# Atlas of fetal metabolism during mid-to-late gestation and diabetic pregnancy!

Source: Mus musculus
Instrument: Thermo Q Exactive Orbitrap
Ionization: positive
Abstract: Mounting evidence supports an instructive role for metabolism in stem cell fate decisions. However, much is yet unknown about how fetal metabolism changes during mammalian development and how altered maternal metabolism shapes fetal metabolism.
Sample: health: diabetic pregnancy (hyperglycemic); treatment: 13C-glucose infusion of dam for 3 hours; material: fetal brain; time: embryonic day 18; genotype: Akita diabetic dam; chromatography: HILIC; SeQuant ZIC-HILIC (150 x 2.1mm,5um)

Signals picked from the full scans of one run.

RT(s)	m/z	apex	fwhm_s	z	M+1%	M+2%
11	212.0094	3.0e4	27	-	-	-
15	155.0808	4.1e3	61	-	-	-
15	194.1283	4.1e3	58	-	-	-
18	212.1314	2.5e4	17	-	-	-
25	212.0630	4.9e4	34	-	-	-
25	191.1271	4.2e3	54	-	-	-
28	154.9896	2.3e4	27	-	-	-
35	212.0589	5.5e4	14	-	-	-
35	212.1354	1.6e4	65	-	-	-
35	229.1256	4.5e3	48	-	-	-
35	262.9421	4.4e3	27	-	-	-
35	452.3920	4.1e3	44	-	-	-
38	175.1071	4.5e3	41	-	-	-
38	112.0504	4.5e3	48	-	-	-
38	215.1564	4.4e3	48	-	-	-
38	135.0799	3.9e3	17	-	-	-
45	380.3350	5.0e3	27	-	-	-
45	213.0634	4.9e3	41	-	-	-
49	212.1300	4.7e4	17	-	-	-
52	89.0711	3.9e3	24	-	-	-
55	212.1254	5.2e4	14	-	-	-
55	154.9896	1.3e4	24	-	-	-
55	468.3870	4.5e3	17	-	-	-
55	331.1718	4.4e3	27	-	-	-
55	190.1159	3.9e3	20	-	-	-
59	91.0544	4.5e3	20	-	-	-
59	243.1945	4.4e3	34	-	-	-
59	254.1487	3.9e3	38	-	-	-
62	299.1589	4.2e3	17	-	-	-
66	212.1279	6.7e4	27	-	-	-
66	212.0570	2.7e4	24	-	-	-
66	150.0756	4.8e3	31	-	-	-
66	196.1171	4.2e3	44	-	-	-
69	258.1517	5.1e3	17	-	-	-
69	119.0853	3.9e3	17	-	-	-
73	370.1841	4.5e3	41	-	-	-
79	212.0617	6.9e4	24	-	-	-
79	212.1372	2.3e4	13	-	-	-
85	884.5403	2.0e5	15	1	58	-
85	672.3398	1.8e5	18	-	-	-
85	840.5718	1.7e5	12	-	-	-
85	876.5563	1.1e5	18	-	-	-
85	126.0789	1.1e5	15	-	-	-
85	834.5250	1.1e5	18	-	-	-
85	762.5272	8.8e4	18	-	-	-
85	808.5090	7.2e4	12	-	-	-
88	663.4510	1.6e5	18	-	-	-
88	637.3021	1.5e5	18	-	-	-
88	752.5549	1.4e5	27	-	-	-
88	441.7864	1.4e5	14	-	-	-
88	744.5508	1.4e5	30	-	-	-
88	621.3067	1.3e5	11	-	-	-
88	389.2523	1.3e5	27	3	61	-
88	830.5647	9.3e4	18	-	-	-
88	376.3404	7.9e4	46	-	-	-
91	355.3668	2.1e5	24	-	-	-
91	570.4548	2.0e5	21	-	-	-
91	86.9511	1.9e5	18	-	-	-
91	85.3955	1.8e5	11	-	-	-
91	614.4806	1.8e5	14	-	-	-
91	742.5501	1.7e5	14	-	-	-
91	485.2876	1.7e5	18	-	-	-
91	496.4186	1.6e5	18	-	-	-
91	81.1699	1.6e5	18	-	-	-
91	299.2570	1.5e5	24	-	-	-
91	336.3248	1.5e5	30	-	-	-
91	81.7293	1.5e5	27	-	-	-
91	718.5698	1.4e5	24	-	-	-
91	212.2000	1.3e5	27	-	-	-
91	78.6148	1.3e5	21	-	-	-
91	720.5479	1.3e5	24	-	-	-
91	824.6297	1.3e5	11	-	-	-
91	78.2793	1.3e5	18	-	-	-
91	89.6177	1.0e5	18	-	-	-
91	341.2671	9.8e4	14	-	-	-
91	796.5812	9.0e4	14	-	-	-
91	452.3201	9.0e4	14	-	-	-
91	84.7313	8.8e4	18	-	-	-
91	676.4883	8.8e4	30	-	-	-
91	702.5345	8.3e4	18	-	-	-
91	431.2326	8.2e4	18	-	-	-
91	87.0626	8.1e4	14	-	-	-
91	89.8417	8.0e4	11	-	-	-
91	744.5855	7.8e4	14	-	-	-
91	87.3990	7.3e4	21	-	-	-
94	323.3042	2.0e5	24	-	-	-
94	364.3405	2.0e5	21	-	-	-
94	452.3927	1.9e5	24	-	-	-
94	468.3872	1.8e5	12	-	-	-
94	182.1533	1.7e5	30	-	-	-
94	271.2254	1.6e5	18	-	-	-
94	576.4081	1.5e5	18	-	-	-
94	424.3613	1.5e5	21	-	-	-
94	731.6030	1.5e5	30	-	-	-
94	536.1631	1.4e5	18	-	-	-
94	288.2518	1.4e5	36	-	-	-
94	320.3144	1.3e5	24	-	-	-
94	540.4449	1.2e5	21	-	-	-
94	584.4710	1.1e5	18	-	-	-
94	70.0650	9.6e4	27	-	-	-
97	149.0227	1.6e5	48	-	-	-
97	336.3091	1.6e5	15	-	-	-
97	125.0957	1.6e5	24	-	-	-
97	91.2857	1.5e5	18	-	-	-
97	293.1896	1.4e5	14	-	-	-
97	107.0854	1.4e5	15	-	-	-
97	345.2733	1.3e5	24	-	-	-
97	295.2728	1.2e5	24	-	-	-
97	140.8854	1.2e5	18	-	-	-
97	432.2361	1.1e5	39	-	-	-
97	589.5641	1.0e5	12	-	-	-
97	512.4131	9.2e4	30	-	-	-
97	70.8196	8.7e4	15	-	-	-
97	343.3134	6.5e4	40	-	-	-
100	210.1480	1.7e5	33	-	-	-
100	356.2779	1.6e5	24	-	-	-
100	219.1863	1.6e5	12	-	-	-
100	270.2415	1.4e5	19	-	-	-
100	254.2470	1.3e5	24	-	-	-
100	184.1689	1.3e5	30	-	-	-
100	83.0848	1.2e5	21	-	-	-
100	208.1900	1.2e5	25	-	-	-
100	300.2884	1.1e5	31	-	-	-
100	311.3042	1.0e5	37	-	-	-
100	280.2937	9.9e4	12	-	-	-
100	609.5174	9.7e4	21	-	-	-
100	296.2936	7.9e4	21	-	-	-
103	482.3223	2.0e5	24	-	-	-
103	109.1011	2.0e5	33	-	-	-
103	283.1162	1.8e5	21	-	-	-
103	283.1517	1.8e5	19	-	-	-
103	273.2890	1.8e5	30	-	-	-
103	436.1944	1.7e5	18	-	-	-
103	544.3375	1.7e5	21	-	-	-
103	158.1533	1.7e5	18	-	-	-
103	207.1584	1.6e5	25	-	-	-
103	308.2205	1.6e5	15	-	-	-
103	480.3065	1.3e5	16	-	-	-
103	332.2781	1.1e5	15	-	-	-
103	290.2097	8.8e4	12	-	-	-
103	111.0803	7.6e4	19	-	-	-
106	365.2992	1.9e5	15	-	-	-
106	307.2365	1.8e5	18	-	-	-
106	302.2443	1.8e5	24	-	-	-
106	198.1844	1.7e5	33	-	-	-
106	398.3250	1.7e5	21	-	-	-
106	226.1793	1.5e5	30	-	-	-
106	107.0702	1.3e5	15	-	-	-
106	403.1734	1.3e5	16	-	-	-
106	729.5874	1.2e5	30	-	-	-
106	520.3370	1.2e5	15	-	-	-
106	432.2786	1.1e5	12	-	-	-
106	196.1688	1.0e5	24	-	-	-
106	272.1845	8.8e4	18	-	-	-
106	255.1580	8.7e4	18	-	-	-
106	256.2164	8.4e4	21	-	-	-
106	270.2782	7.7e4	21	-	-	-
106	199.1320	6.8e4	21	-	-	-
109	388.2523	1.8e5	12	-	-	-
109	218.1378	1.6e5	18	-	-	-
109	243.1582	1.5e5	18	-	-	-
109	266.2046	1.5e5	15	-	-	-
109	370.2935	1.3e5	12	-	-	-
109	200.1637	1.0e5	21	-	-	-
109	181.1216	7.8e4	21	-	-	-
109	211.1321	7.5e4	21	-	-	-
112	207.1372	1.9e5	18	-	-	-
112	183.1010	1.9e5	15	-	-	-
112	224.1636	1.8e5	12	-	-	-
112	230.2836	1.2e5	12	-	-	-
112	164.0733	1.0e5	15	-	-	-
112	937.0174	8.5e4	15	-	-	-
112	193.1427	8.1e4	15	-	-	-
112	344.2783	8.0e4	12	-	-	-
112	173.1166	7.5e4	28	-	-	-
112	197.1164	6.8e4	21	-	-	-
112	383.2157	6.2e4	160	-	-	-
115	188.1639	1.9e5	12	-	-	-
115	292.2108	1.6e5	12	-	-	-
115	244.2261	1.6e5	15	-	-	-
115	158.1170	1.3e5	28	-	-	-
115	231.1694	1.1e5	15	-	-	-
115	141.0904	6.5e4	25	-	-	-
118	184.0598	2.0e5	9	-	-	-
118	220.1533	1.7e5	12	-	-	-
118	216.1587	1.6e5	15	-	-	-
118	246.2417	1.6e5	15	-	-	-
118	139.1112	1.5e5	15	-	-	-
118	193.1326	1.4e5	9	-	-	-
118	239.1744	1.4e5	12	-	-	-
118	198.1482	1.3e5	18	-	-	-
118	242.1740	1.2e5	37	-	-	-
118	121.1009	1.0e5	15	-	-	-
118	186.1117	9.4e4	19	-	-	-
118	169.0853	9.0e4	22	-	-	-
118	213.1588	7.5e4	12	-	-	-
118	201.1115	6.5e4	19	-	-	-
121	200.1446	2.0e5	19	-	-	-
121	229.1537	1.8e5	16	-	-	-
121	204.1222	1.7e5	19	-	-	-
